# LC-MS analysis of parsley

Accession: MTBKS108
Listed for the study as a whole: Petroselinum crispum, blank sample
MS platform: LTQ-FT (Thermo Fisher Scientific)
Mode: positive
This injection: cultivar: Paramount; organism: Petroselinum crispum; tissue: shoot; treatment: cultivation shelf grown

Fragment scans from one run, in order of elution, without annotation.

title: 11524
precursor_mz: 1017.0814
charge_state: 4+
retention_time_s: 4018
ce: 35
Product m/z  abundance
474.3741  0.06
736.9744  0.09
765.7661  0.26
777.9235  0.20
779.0325  0.06
842.7455  0.10
850.9904  0.08
878.8478  0.62
879.7159  0.19
914.0675  0.21
957.7244  0.11
970.8569  1.00
971.7258  0.10
998.0658  0.07
998.7737  0.06
999.5930  0.10
1063.9236  0.71
1077.1675  0.13
1111.7512  0.08
1120.4269  0.29
1154.8821  0.26
1155.7634  0.64
1156.6084  0.17
1183.3933  0.27
1184.3567  0.07
1198.4126  0.13
1247.5950  0.32
1269.2090  0.29

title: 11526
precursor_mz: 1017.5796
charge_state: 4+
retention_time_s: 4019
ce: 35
Product m/z  abundance
307.9914  0.24
452.3372  0.27
511.2597  0.22
529.5421  0.30
641.4288  0.22
765.6284  0.27
815.5771  0.23
836.4482  0.23
854.4663  0.85
855.4539  0.42
878.6830  0.38
887.8163  0.48
941.2181  0.44
970.6777  0.55
987.4597  0.25
991.8352  0.54
995.9105  0.27
998.4753  0.44
999.4727  0.83
1000.6031  0.68
1146.7195  0.24
1155.5331  1.00
1183.4453  0.22
1192.4757  0.24
1247.4901  0.37
1268.6270  0.60
1346.1307  0.25
1385.6517  0.23

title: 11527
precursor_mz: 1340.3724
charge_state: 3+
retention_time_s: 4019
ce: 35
Product m/z  abundance
769.2695  0.38
889.4432  0.26
979.7904  0.28
1121.5192  1.00
1183.5558  0.35
1252.6455  0.17
1267.9896  0.48
1281.6919  0.68
1285.6963  0.46
1286.9972  0.22
1308.5767  0.39
1316.1720  0.35
1420.3577  0.46
1450.7577  0.62
1490.5624  0.14
1608.2048  0.42

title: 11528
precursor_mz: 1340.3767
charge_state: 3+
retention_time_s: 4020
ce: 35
Product m/z  abundance
624.2357  0.14
647.6714  0.11
691.6823  0.20
746.4635  0.14
787.5513  0.45
1005.6339  0.22
1031.2279  0.14
1047.8999  0.48
1053.2021  0.10
1092.6189  0.26
1104.9620  0.13
1259.1621  0.21
1282.2988  0.18
1309.3268  0.52
1359.7126  0.23
1370.0508  0.45
1419.3566  0.21
1560.4596  0.14
1608.2850  0.11
1608.9934  0.24
1617.2672  0.59
1618.0387  1.00
1682.0428  0.27
1748.3253  0.29
1812.4202  0.09
1822.8044  0.23
1860.5802  0.15
1902.7654  0.18

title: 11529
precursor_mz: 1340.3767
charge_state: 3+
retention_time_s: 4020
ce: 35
Product m/z  abundance
1044.2529  0.77
1134.6665  0.68
1146.4080  0.96
1189.6431  0.94
1212.1128  0.14
1261.1959  0.99
1278.8723  0.28
1319.7753  1.00
1519.2024  0.81
1616.9142  0.67
1880.2356  0.65

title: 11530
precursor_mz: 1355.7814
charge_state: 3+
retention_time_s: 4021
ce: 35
Product m/z  abundance
570.5350  0.06
1154.9867  0.05
1183.6279  0.11
1192.3887  0.10
1198.4236  0.80
1218.9338  0.08
1232.1238  0.23
1247.2406  0.18
1247.8677  0.31
1269.8629  0.06
1303.8726  0.12
1304.7106  0.05
1338.0518  0.03
1404.2736  0.16
1460.8082  0.14
1461.6257  0.04
1533.9312  0.03
1534.7596  0.05
1554.8021  0.03
1591.2349  0.06
1648.0878  0.10
1648.8357  0.16
1704.7397  0.05
1748.5804  0.04
1788.4315  0.04
1796.5782  0.20
1797.3206  1.00
1847.5706  0.10

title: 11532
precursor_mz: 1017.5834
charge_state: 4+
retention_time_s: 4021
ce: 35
Product m/z  abundance
308.0766  0.25
371.0660  0.31
567.5914  0.21
595.4184  0.29
607.2584  0.21
690.6935  0.38
836.6305  0.28
837.5403  0.25
851.2599  0.34
854.4460  0.49
855.5917  0.33
869.7795  0.32
878.7023  0.58
879.3447  0.48
970.5581  0.70
973.4185  0.32
987.6096  0.23
996.1993  0.42
998.7153  0.81
999.3966  1.00
1001.1384  0.87
1063.6277  0.54
1154.8840  0.54
1155.7263  0.41
1212.3545  0.41
1268.7462  0.39
1346.6415  0.47
1467.1514  0.23

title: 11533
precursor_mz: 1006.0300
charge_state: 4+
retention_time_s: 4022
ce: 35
Product m/z  abundance
579.5051  0.30
700.5363  0.31
771.5685  0.28
778.7010  0.29
787.4524  0.35
795.1840  0.23
816.5780  0.15
825.6058  0.29
843.5453  0.49
872.4545  0.18
890.1409  0.67
922.0831  0.77
931.3522  0.26
941.6749  0.24
948.0530  0.38
976.5586  0.24
986.3630  0.29
987.5386  0.77
988.7205  0.32
1080.2509  1.00
1129.6680  0.19
1186.3491  0.19
1214.8182  0.67
1215.6837  0.15
1265.2386  0.18
1369.6578  0.32
1390.5199  0.20
1591.7799  0.18

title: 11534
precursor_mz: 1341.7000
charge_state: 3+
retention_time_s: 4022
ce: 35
Product m/z  abundance
623.2328  0.12
681.3726  0.46
761.7236  0.08
789.7401  0.24
1070.4442  0.18
1072.9586  1.00
1088.8927  0.10
1089.6003  0.08
1244.0339  0.30
1250.0459  0.29
1282.3787  0.56
1353.0516  0.15
1370.0015  0.27
1418.6636  0.23
1419.7457  0.66
1420.4363  0.34
1465.6364  0.35
1475.8805  0.48
1476.5780  0.25
1561.3420  0.20
1608.5323  0.10
1609.4261  0.16
1616.7296  0.47
1617.7274  0.94
1694.8868  0.10
1763.1588  0.13
1843.8958  0.24
1944.7255  0.26

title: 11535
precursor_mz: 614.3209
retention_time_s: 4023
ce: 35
Product m/z  abundance
296.1559  0.10
303.2502  0.07
331.2913  0.10
355.3281  0.09
367.4487  0.12
374.4582  0.08
396.3796  0.11
425.3421  0.09
441.2213  0.11
447.4129  0.14
477.3747  0.09
480.4049  0.15
495.3741  0.11
521.6579  0.07
533.3640  0.14
538.8640  0.11
540.2108  0.09
553.6977  0.07
567.4590  0.11
568.2877  0.11
569.1425  0.16
570.5819  0.07
577.3509  0.23
578.6619  0.08
591.9785  0.24
595.5991  1.00
596.4267  0.49
597.4931  0.22

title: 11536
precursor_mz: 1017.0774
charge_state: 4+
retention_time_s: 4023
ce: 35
Product m/z  abundance
308.3075  0.11
459.0651  0.09
639.3993  0.09
647.4601  0.09
679.3759  0.11
700.4649  0.10
733.9946  0.08
836.4508  0.29
854.2185  0.62
870.3610  0.15
885.5933  0.14
921.7028  0.21
928.4098  0.26
941.4884  0.09
943.8715  0.08
947.9097  0.10
980.7627  0.08
983.9485  0.32
984.9845  0.15
991.7917  0.13
998.5015  1.00
999.4377  0.20
1000.4089  0.19
1080.1646  0.09
1209.8074  0.14
1210.4622  0.10
1241.9756  0.09
1407.9005  0.09

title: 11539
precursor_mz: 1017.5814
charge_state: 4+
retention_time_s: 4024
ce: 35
Product m/z  abundance
308.0934  0.47
530.4039  0.12
725.5242  0.27
822.0013  0.12
837.4193  0.15
841.9363  0.15
844.8170  0.14
854.4280  0.33
855.3734  0.39
869.4711  0.12
887.4932  0.23
948.5193  0.12
957.3413  0.23
970.7698  0.60
980.2654  0.18
982.8979  0.26
998.4650  1.00
999.5161  0.85
1063.5007  0.37
1076.9492  0.20
1212.5171  0.45
1268.7407  0.25
1269.4568  0.12
1339.3762  0.21
1345.5994  0.15
1404.8019  0.15
1541.1101  0.13
1591.8306  0.13

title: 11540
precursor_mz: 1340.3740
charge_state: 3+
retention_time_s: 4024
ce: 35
Product m/z  abundance
604.1470  0.19
787.3802  0.15
1006.8650  0.05
1052.4010  0.23
1053.4038  0.18
1054.3380  0.07
1128.6339  0.60
1195.3479  0.10
1261.7531  0.28
1264.7654  0.07
1267.7754  0.14
1282.9109  0.47
1293.8381  0.13
1323.8599  0.19
1369.7690  0.30
1419.8036  0.37
1441.7458  0.40
1475.9574  0.22
1562.6599  0.20
1609.0028  1.00
1618.1962  0.11
1619.2197  0.24
1690.8900  0.73

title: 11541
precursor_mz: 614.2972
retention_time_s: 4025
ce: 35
Product m/z  abundance
233.1529  0.16
302.8936  0.10
309.2198  0.10
313.1638  0.09
385.4152  0.10
396.3254  0.13
401.8500  0.12
417.4476  0.12
426.1536  0.08
427.4192  0.11
432.0198  0.08
433.1951  0.09
472.9197  0.10
478.3069  0.11
483.2132  0.16
498.4763  0.10
523.4453  0.14
533.4786  0.15
555.6135  0.10
564.2039  0.19
569.7558  0.23
572.0723  0.15
576.7275  0.08
580.3536  0.20
585.4394  0.13
586.7861  0.18
595.4133  1.00
596.4733  0.51

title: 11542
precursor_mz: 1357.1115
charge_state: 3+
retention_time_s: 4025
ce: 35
Product m/z  abundance
570.4453  0.08
1155.1128  0.07
1183.6179  0.12
1192.6177  0.07
1198.6606  1.00
1219.5125  0.08
1226.5902  0.04
1232.3265  0.29
1247.2158  0.08
1248.0692  0.47
1269.9692  0.05
1303.9639  0.16
1338.1577  0.06
1404.1747  0.12
1405.2058  0.07
1460.6984  0.08
1461.5309  0.08
1534.5865  0.07
1591.5198  0.09
1648.4701  0.16
1649.2330  0.15
1705.6417  0.07
1748.5321  0.05
1788.5797  0.04
1796.6632  0.16
1797.2693  0.67
1797.8816  0.68
1848.0315  0.17

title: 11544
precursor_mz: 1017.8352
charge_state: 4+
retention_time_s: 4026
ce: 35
Product m/z  abundance
765.4976  0.35
777.7258  0.10
837.5857  0.20
850.9524  0.18
855.4146  0.52
878.5101  0.78
879.2581  0.55
880.1091  0.19
914.5571  0.28
957.6849  0.19
970.6517  0.99
971.3514  0.35
981.1439  0.28
999.4387  0.29
1027.2051  0.11
1063.7054  0.67
1120.3713  0.43
1126.5902  0.15
1155.2354  1.00
1156.1201  0.50
1183.8134  0.22
1202.9518  0.14
1212.4341  0.13
1247.2654  0.33
1247.9385  0.12
1268.6382  0.33
1297.1589  0.27
1304.1647  0.11

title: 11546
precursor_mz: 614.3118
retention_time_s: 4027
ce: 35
Product m/z  abundance
210.0328  0.09
335.3563  0.09
343.2829  0.19
357.2083  0.09
364.0941  0.09
397.2407  0.12
448.3492  0.12
448.9634  0.11
450.4070  0.12
457.4169  0.20
490.1979  0.15
528.1400  0.12
533.4595  0.12
540.4944  0.15
542.5182  0.11
553.3071  0.23
559.4107  0.16
567.8621  0.20
576.3853  0.10
577.6153  0.10
578.4016  0.15
581.2656  0.13
587.7520  0.11
592.2670  0.15
595.4071  0.45
596.4351  1.00
597.4487  0.29
603.8009  0.19

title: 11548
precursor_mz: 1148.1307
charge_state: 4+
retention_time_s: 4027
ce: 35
Product m/z  abundance
714.0970  0.10
770.5403  0.18
813.5619  0.06
818.1682  0.08
819.5914  0.07
827.2904  0.36
854.4850  0.06
867.4432  0.07
868.3975  0.08
869.9353  0.14
876.4270  0.27
877.0299  0.14
905.3204  0.09
912.1907  0.14
926.1205  0.16
926.9818  0.23
961.9259  0.48
1012.1218  0.06
1227.4492  0.07
1334.7877  1.00
1335.7118  0.11
1370.6383  0.44
1419.8263  0.62
1469.4348  0.42
1470.2893  0.09
1526.1643  0.22
1582.3220  0.06
1609.7913  0.08

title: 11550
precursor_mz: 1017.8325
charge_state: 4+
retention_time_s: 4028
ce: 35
Product m/z  abundance
308.2692  0.16
737.1892  0.28
765.6609  0.55
778.1490  0.35
850.6915  0.16
855.3726  0.32
870.8621  0.15
878.6799  0.54
879.6277  0.45
888.4087  0.17
914.0265  0.16
957.3002  0.22
968.9119  0.16
970.8816  1.00
998.1124  0.19
999.4248  0.36
1063.8906  0.50
1076.8655  0.16
1111.0105  0.18
1120.6115  0.32
1154.9408  0.67
1156.0129  0.86
1183.4253  0.71
1212.2991  0.19
1247.2953  0.41
1248.1171  0.18
1268.8459  0.35
1296.9823  0.17

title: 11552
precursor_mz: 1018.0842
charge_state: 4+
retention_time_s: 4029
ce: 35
Product m/z  abundance
765.6704  0.28
851.0266  0.17
878.5699  0.34
879.3547  0.52
908.6836  0.09
914.4109  0.18
957.5996  0.12
970.8083  1.00
971.7517  0.09
998.1860  0.26
998.9736  0.11
999.6691  0.10
1063.8005  0.58
1064.5670  0.11
1120.1062  0.21
1120.7617  0.09
1126.5647  0.13
1154.9060  0.13
1155.5341  0.61
1156.2546  0.43
1183.2323  0.09
1183.9219  0.21
1198.4163  0.17
1212.3789  0.12
1247.2798  0.20
1248.0645  0.10
1268.6006  0.11
1269.2097  0.13

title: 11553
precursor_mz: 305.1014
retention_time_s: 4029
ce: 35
Product m/z  abundance
202.9997  1.00
287.1684  0.02

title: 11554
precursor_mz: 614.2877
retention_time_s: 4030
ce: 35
Product m/z  abundance
322.1494  0.15
377.1844  0.17
405.3505  0.21
425.1533  0.21
425.9501  0.15
448.2526  0.17
464.7257  0.18
473.5126  0.14
475.6956  0.25
479.9952  0.22
496.8233  0.17
509.4640  0.15
517.5519  0.20
521.0496  0.20
533.4202  0.40
537.0803  0.19
548.4830  0.19
551.1544  0.26
564.9788  0.49
568.0958  0.44
569.5836  0.21
570.4821  0.24
579.3130  0.14
581.4150  0.15
582.4506  0.22
585.5446  0.27
595.3123  0.92
596.4102  1.00

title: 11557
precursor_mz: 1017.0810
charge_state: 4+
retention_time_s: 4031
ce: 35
Product m/z  abundance
308.5419  0.09
765.4454  0.13
777.8940  0.10
815.3949  0.11
822.4785  0.16
842.2896  0.10
855.0481  0.16
870.8734  0.19
878.6494  0.66
879.8037  0.14
914.2544  0.26
958.2139  0.11
970.8298  0.46
971.5537  0.09
999.2198  0.17
999.8560  0.14
1063.6448  0.56
1076.7435  0.12
1120.5024  0.20
1121.1699  0.11
1146.5723  0.12
1154.7618  0.27
1155.8309  1.00
1183.3655  0.30
1212.3983  0.15
1218.9672  0.14
1247.4766  0.55
1268.9041  0.27

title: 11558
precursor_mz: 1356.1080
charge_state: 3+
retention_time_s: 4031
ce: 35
Product m/z  abundance
570.4558  0.10
1033.7167  0.05
1099.5330  0.05
1154.8015  0.06
1183.2959  0.07
1186.0139  0.03
1189.6677  0.03
1192.2407  0.17
1198.1458  0.47
1199.2047  0.03
1218.7932  0.10
1231.5851  0.24
1247.4142  0.38
1248.5945  0.04
1269.2509  0.04
1303.5747  0.10
1304.3879  0.04
1338.2845  0.04
1404.4857  0.05
1460.7402  0.06
1533.9396  0.09
1591.0297  0.06
1648.0425  0.23
1683.0444  0.03
1704.6570  0.06
1788.1057  0.05
1796.7043  1.00
1847.2679  0.13

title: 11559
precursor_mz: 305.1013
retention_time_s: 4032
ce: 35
Product m/z  abundance
203.0111  1.00
287.1983  0.02

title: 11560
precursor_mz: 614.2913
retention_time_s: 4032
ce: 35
Product m/z  abundance
227.0210  0.20
252.9635  0.19
313.0470  0.19
337.3614  0.15
350.0667  0.16
365.4141  0.24
383.1248  0.22
426.6974  0.37
460.1003  0.26
461.1784  0.20
465.4138  0.16
467.4869  0.28
476.2749  0.17
477.2641  0.31
478.2087  0.24
479.2695  0.18
520.7968  0.20
526.8354  0.17
533.3452  0.21
555.0326  0.18
556.2177  0.19
567.3632  0.21
569.9059  0.19
570.6304  0.14
572.1394  0.22
595.3657  0.88
596.2342  1.00
597.7375  0.20

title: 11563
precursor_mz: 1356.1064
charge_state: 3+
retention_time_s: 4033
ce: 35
Product m/z  abundance
570.6006  0.06
1146.7665  0.06
1154.9153  0.04
1183.4143  0.17
1192.1665  0.07
1198.1119  0.67
1218.8777  0.16
1231.8219  0.29
1242.5021  0.05
1247.3711  0.46
1269.5741  0.06
1288.6670  0.05
1297.2515  0.04
1303.9180  0.15
1329.6946  0.05
1394.7743  0.06
1403.8846  0.10
1460.5092  0.18
1534.2781  0.08
1554.8776  0.04
1573.0935  0.04
1590.9269  0.11
1648.0558  0.17
1701.0054  0.07
1787.8713  0.06
1796.7068  1.00
1797.3658  0.13
1847.1757  0.06

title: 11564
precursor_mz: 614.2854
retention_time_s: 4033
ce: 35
Product m/z  abundance
321.2784  0.10
353.3254  0.12
358.9683  0.10
361.2400  0.30
371.1427  0.10
385.4152  0.15
407.2740  0.16
439.5221  0.20
465.3817  0.15
477.3632  0.16
480.3613  0.16
483.4689  0.13
501.4852  0.15
508.1947  0.16
533.1110  0.30
540.5334  0.11
549.5583  0.14
552.3479  0.11
554.5876  0.13
570.2176  0.10
576.9695  0.10
578.0594  0.27
581.4568  0.13
582.5463  0.12
584.3765  0.11
595.5510  1.00
596.5320  0.84
597.3283  0.20

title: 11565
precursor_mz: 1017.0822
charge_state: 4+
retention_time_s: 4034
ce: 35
Product m/z  abundance
308.2101  0.26
447.3517  0.05
461.5432  0.04
511.2741  0.06
529.3791  0.04
605.7584  0.04
689.7828  0.04
719.6615  0.04
725.3364  0.17
796.4747  0.03
817.6207  0.06
818.8510  0.06
836.5115  0.21
837.5142  0.05
854.3557  0.58
856.4601  0.07
882.2002  0.05
887.2451  0.28
958.0754  0.10
980.6653  0.04
987.1687  0.06
998.3625  1.00
1000.4103  0.18
1187.5897  0.06
1267.4727  0.04
1346.0403  0.07
1362.2976  0.09
1528.7100  0.06

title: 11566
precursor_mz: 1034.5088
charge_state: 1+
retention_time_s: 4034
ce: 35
Product m/z  abundance
452.2870  0.01
605.6817  0.02
703.0017  0.04
704.7704  0.04
768.4093  0.02
836.5261  0.05
853.2426  0.02
854.4182  0.05
866.4044  0.01
871.9380  0.06
887.5203  0.07
889.5663  0.02
896.9253  0.05
930.7826  0.03
945.8557  0.03
958.7059  0.01
974.6390  0.02
975.6377  0.02
980.6504  0.06
988.3647  0.04
990.4768  0.05
993.7808  0.03
998.3531  0.36
999.0259  0.02
1007.2046  0.02
1014.4617  0.02
1015.8557  0.18
1016.5712  1.00

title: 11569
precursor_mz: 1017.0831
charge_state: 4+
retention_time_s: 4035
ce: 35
Product m/z  abundance
308.0536  0.35
519.0516  0.09
600.9278  0.07
656.8182  0.06
658.6241  0.21
717.5575  0.07
725.4971  0.10
726.2593  0.08
758.4181  0.09
820.7668  0.05
836.4137  0.17
854.3451  1.00
855.0609  0.18
869.5857  0.09
887.3997  0.07
896.7244  0.07
930.6238  0.06
955.5109  0.19
981.8047  0.06
991.5247  0.13
998.4337  0.65
999.6384  0.19
1000.9132  0.19
1001.8566  0.05
1073.8800  0.11
1128.9342  0.06
1192.2031  0.14
1245.9846  0.10

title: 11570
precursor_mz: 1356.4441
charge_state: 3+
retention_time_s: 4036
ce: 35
Product m/z  abundance
570.5031  0.06
1154.9932  0.07
1183.2343  0.04
1184.0188  0.04
1186.1213  0.03
1192.1882  0.03
1198.2793  0.65
1219.0093  0.10
1231.9910  0.20
1247.4906  0.42
1269.4695  0.03
1297.3293  0.04
1303.0828  0.03
1303.8689  0.05
1403.8237  0.06
1404.6113  0.05
1460.7025  0.10
1529.9783  0.03
1534.3075  0.08
1572.8099  0.03
1591.1500  0.10
1648.3563  0.18
1705.1940  0.04
1748.1511  0.03
1788.1609  0.03
1796.9167  1.00
1847.1613  0.05
1847.8595  0.11

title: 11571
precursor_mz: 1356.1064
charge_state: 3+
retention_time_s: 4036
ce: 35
Product m/z  abundance
570.4867  0.08
1033.5605  0.04
1154.7654  0.04
1183.3362  0.04
1189.9071  0.04
1192.4679  0.03
1198.2230  0.63
1218.8383  0.12
1226.2288  0.03
1231.9299  0.19
1247.2981  0.33
1248.0773  0.08
1269.5652  0.08
1297.0295  0.04
1303.8890  0.11
1332.3727  0.04
1337.7800  0.05
1404.1102  0.05
1460.5018  0.13
1534.0907  0.04
1536.6709  0.05
1591.1129  0.05
1648.1869  0.23
1704.6086  0.04
1788.3156  0.05
1796.6853  1.00
1797.3263  0.19
1847.2985  0.10

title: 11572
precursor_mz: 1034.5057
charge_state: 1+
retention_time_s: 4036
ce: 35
Product m/z  abundance
420.3945  0.02
553.2499  0.02
570.4050  0.04
572.2869  0.01
623.0167  0.01
701.4270  0.03
704.9769  0.02
709.4474  0.01
725.3282  0.02
820.8420  0.02
836.3364  0.09
854.3990  0.02
861.9147  0.02
872.0443  0.05
875.9554  0.01
880.5472  0.02
883.2144  0.01
887.4746  0.03
939.8724  0.02
969.4457  0.02
979.6255  0.01
988.2876  0.02
997.6577  0.08
998.4731  0.28
1003.8381  0.02
1011.2391  0.03
1015.9181  0.18
1016.5491  1.00

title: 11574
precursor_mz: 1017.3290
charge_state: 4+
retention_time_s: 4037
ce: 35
Product m/z  abundance
308.1270  0.50
309.1907  0.10
367.0384  0.07
470.6174  0.12
520.4663  0.06
540.4152  0.09
707.3696  0.17
725.3020  0.26
740.7188  0.10
761.1774  0.07
824.4419  0.06
836.3884  0.21
854.4371  1.00
855.5703  0.27
856.6848  0.08
888.2214  0.06
923.4115  0.08
941.8414  0.09
942.4692  0.07
963.6549  0.08
973.0375  0.14
978.4351  0.15
980.4398  0.09
998.4714  0.53
1265.3961  0.08
1273.6093  0.07
1314.6897  0.13
1669.9701  0.07

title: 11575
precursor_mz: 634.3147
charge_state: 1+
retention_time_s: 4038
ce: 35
Product m/z  abundance
193.0673  0.03
207.1941  0.03
209.0855  0.13
223.0980  0.05
235.1748  0.03
249.1390  0.02
263.0679  0.03
274.1263  0.05
277.1729  0.03
279.2728  0.02
291.2748  0.02
295.0597  0.04
303.1241  0.05
313.1480  0.04
326.2869  0.03
327.2917  0.04
359.2493  0.96
385.3071  0.10
402.1899  0.25
413.2154  0.05
487.4019  0.04
488.3938  0.11
505.2174  1.00
559.3083  0.11
589.2039  0.03
615.2413  0.07
616.3594  0.09
617.4064  0.02

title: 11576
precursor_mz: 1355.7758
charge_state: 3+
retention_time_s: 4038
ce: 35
Product m/z  abundance
570.5965  0.04
1154.7778  0.03
1183.5272  0.12
1192.2428  0.03
1198.2460  0.51
1198.8650  0.05
1218.9094  0.08
1231.9790  0.23
1247.5070  0.37
1269.6292  0.04
1297.3850  0.05
1303.7544  0.10
1304.6179  0.05
1338.1484  0.05
1339.0354  0.03
1403.7991  0.09
1404.5787  0.06
1460.7356  0.12
1534.0012  0.05
1534.6189  0.03
1591.2927  0.07
1648.3022  0.19
1704.8760  0.07
1788.7986  0.05
1796.9417  1.00
1797.8923  0.05
1847.0652  0.03
1847.7410  0.05

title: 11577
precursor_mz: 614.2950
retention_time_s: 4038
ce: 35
Product m/z  abundance
277.9066  0.15
313.2681  0.13
337.2555  0.14
348.9996  0.14
379.9398  0.13
418.6887  0.17
419.3148  0.20
427.0873  0.14
434.1997  0.17
448.7576  0.11
452.8048  0.20
465.3940  0.12
476.2678  0.13
504.2842  0.18
510.8086  0.18
525.1626  0.12
529.8367  0.28
533.4813  0.15
540.2941  0.11
552.3903  0.20
568.3965  0.23
569.3557  0.20
580.4728  0.11
582.2087  0.16
583.2677  0.12
593.0845  0.11
595.4423  0.85
596.3392  1.00

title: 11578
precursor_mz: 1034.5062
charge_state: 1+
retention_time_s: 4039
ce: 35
Product m/z  abundance
354.7832  0.01
440.1609  0.01
468.3532  0.02
570.5848  0.01
572.5763  0.02
595.6747  0.04
689.4363  0.02
703.4233  0.01
704.1799  0.03
736.6039  0.02
836.6476  0.06
854.6071  0.04
855.6949  0.01
870.1228  0.02
871.7190  0.04
872.5787  0.03
876.1022  0.01
911.9779  0.02
934.6885  0.02
948.5389  0.02
980.1687  0.01
984.2035  0.02
997.9364  0.12
998.5400  0.27
1012.1411  0.03
1013.6613  0.07
1016.3352  1.00
1017.8844  0.02

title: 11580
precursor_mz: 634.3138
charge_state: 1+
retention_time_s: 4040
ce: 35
Product m/z  abundance
193.2064  0.02
195.0227  0.02
207.1877  0.03
209.1078  0.12
217.0335  0.02
223.1321  0.04
235.1427  0.04
263.1647  0.03
274.1975  0.07
291.1753  0.03
301.1052  0.02
303.2127  0.02
313.1139  0.08
317.2298  0.02
326.2909  0.02
327.3226  0.04
328.2361  0.02
359.3133  0.99
385.3371  0.12
402.2208  0.22
413.2755  0.05
430.1970  0.02
488.4101  0.12
505.3455  1.00
559.4324  0.13
615.5228  0.04
616.3817  0.06
617.2757  0.02

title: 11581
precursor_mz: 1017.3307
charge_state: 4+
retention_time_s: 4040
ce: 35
Product m/z  abundance
308.1401  0.16
358.3980  0.06
437.5738  0.04
461.3910  0.06
530.3700  0.08
579.4878  0.05
725.5139  0.15
786.9683  0.05
818.4257  0.07
820.2218  0.11
836.7661  0.07
838.6978  0.06
854.3146  1.00
855.4609  0.12
858.3809  0.04
884.5117  0.06
887.4603  0.14
947.5497  0.05
963.5830  0.09
966.6451  0.07
973.6519  0.10
980.3514  0.15
982.2360  0.05
998.6066  0.44
999.7546  0.07
1001.2632  0.17
1119.8369  0.05
1925.6202  0.05

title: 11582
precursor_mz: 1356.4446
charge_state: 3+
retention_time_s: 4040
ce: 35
Product m/z  abundance
570.6610  0.05
1155.0029  0.09
1183.5022  0.15
1189.6373  0.03
1192.4766  0.07
1198.2509  0.53
1219.1392  0.06
1231.9702  0.14
1247.2596  0.22
1247.9056  0.28
1269.7385  0.04
1297.5093  0.05
1303.5012  0.09
1304.3076  0.07
1338.3071  0.03
1404.0234  0.13
1460.8000  0.07
1534.3555  0.08
1554.9220  0.05
1591.3109  0.11
1647.9482  0.06
1648.6058  0.17
1704.7894  0.06
1748.0510  0.05
1787.9877  0.06
1797.0616  1.00
1847.1017  0.04
1847.8146  0.06

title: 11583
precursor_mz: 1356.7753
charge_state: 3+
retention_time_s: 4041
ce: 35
Product m/z  abundance
570.5167  0.07
1155.0990  0.07
1183.5127  0.12
1192.5466  0.05
1198.5452  0.77
1218.9282  0.06
1219.7212  0.05
1232.2153  0.24
1247.5454  0.38
1248.2717  0.11
1264.0417  0.04
1297.5803  0.10
1303.8104  0.11
1304.4675  0.07
1338.8535  0.05
1404.3235  0.10
1460.6321  0.14
1461.4944  0.05
1534.3175  0.08
1591.2529  0.10
1648.5562  0.19
1705.2946  0.06
1748.3514  0.04
1788.4207  0.06
1796.6760  0.17
1797.3749  1.00
1847.5138  0.07
1848.3737  0.04

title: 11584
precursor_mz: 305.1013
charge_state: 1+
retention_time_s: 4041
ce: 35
Product m/z  abundance
203.0076  1.00
287.2598  0.02

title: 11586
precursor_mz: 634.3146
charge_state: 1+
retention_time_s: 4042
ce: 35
Product m/z  abundance
193.0587  0.02
207.0577  0.04
209.1303  0.13
221.0739  0.04
223.0300  0.04
235.1392  0.03
249.0888  0.04
263.1808  0.02
274.1194  0.06
295.2744  0.02
303.2424  0.03
313.1547  0.05
317.3131  0.02
325.3010  0.02
327.3183  0.03
359.2150  0.96
385.3171  0.11
402.2825  0.24
413.3307  0.06
430.2705  0.02
437.2689  0.03
487.3610  0.03
488.3899  0.11
505.2990  1.00
559.3116  0.12
615.3378  0.05
616.4494  0.06
617.3934  0.03

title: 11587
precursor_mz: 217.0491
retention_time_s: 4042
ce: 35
Product m/z  abundance
115.0321  0.01
117.0428  0.03
145.0023  0.02
157.9955  0.02
161.0629  0.07
173.0275  0.20
185.0109  0.35
189.1155  0.24
199.1798  0.02
201.9565  1.00
203.0177  0.01

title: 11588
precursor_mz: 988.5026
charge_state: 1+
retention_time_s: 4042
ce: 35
Product m/z  abundance
429.2183  0.01
501.4415  0.03
576.3950  0.02
594.3945  0.01
612.4282  0.01
661.4264  0.05
678.9565  0.02
679.6349  0.53
697.3650  0.10
751.4771  0.03
789.6200  0.01
790.5769  0.03
808.5454  0.12
826.5404  1.00
841.4316  0.12
859.3774  0.08
868.2792  0.02
904.7809  0.03
913.5282  0.03
969.7827  0.01
970.4711  0.06

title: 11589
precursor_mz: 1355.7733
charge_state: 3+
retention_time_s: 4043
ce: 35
Product m/z  abundance
570.4968  0.12
1155.3336  0.05
1183.3721  0.10
1198.4338  1.00
1219.0938  0.17
1232.1317  0.39
1247.2002  0.26
1248.0023  0.52
1269.5862  0.04
1297.4240  0.09
1303.7585  0.14
1304.4600  0.04
1338.8398  0.06
1404.2550  0.20
1460.6935  0.17
1461.5232  0.07
1534.5443  0.09
1554.8185  0.06
1572.7469  0.05
1591.4449  0.14
1648.3151  0.28
1649.1364  0.11
1748.0966  0.08
1748.8079  0.07
1796.4508  0.12
1797.1038  0.97
1797.8367  0.75
1847.4601  0.12

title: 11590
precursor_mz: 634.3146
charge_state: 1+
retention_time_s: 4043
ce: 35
Product m/z  abundance
193.0959  0.02
195.1470  0.03
209.0156  0.11
235.1880  0.03
249.1453  0.02
274.2253  0.06
291.1190  0.03
301.1171  0.04
303.2253  0.03
313.0895  0.04
327.3051  0.02
359.1887  0.73
360.3057  0.15
385.1190  0.08
386.4095  0.03
402.1603  0.20
403.2569  0.06
413.3519  0.04
449.2814  0.02
487.7321  0.05
488.3531  0.10
489.4573  0.04
505.2360  1.00
506.2607  0.26
559.3575  0.09
560.3611  0.02
616.5374  0.06
617.5085  0.06

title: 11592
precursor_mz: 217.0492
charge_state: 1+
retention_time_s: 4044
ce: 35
Product m/z  abundance
114.9640  0.02
117.0377  0.02
145.0706  0.02
157.9901  0.01
160.9749  0.07
173.0390  0.18
184.9901  0.40
189.0048  0.26
199.1527  0.02
201.9775  1.00
203.0756  0.02

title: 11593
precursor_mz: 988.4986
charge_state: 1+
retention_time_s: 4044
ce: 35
Product m/z  abundance
501.2800  0.04
576.4789  0.02
661.6108  0.05
679.4907  0.56
697.5197  0.10
751.5505  0.03
789.2714  0.01
790.5543  0.01
808.5907  0.15
826.5039  1.00
841.0063  0.04
841.6128  0.06
859.4766  0.07
904.6935  0.02
909.2429  0.02
913.4379  0.02
969.6597  0.02
970.4860  0.05
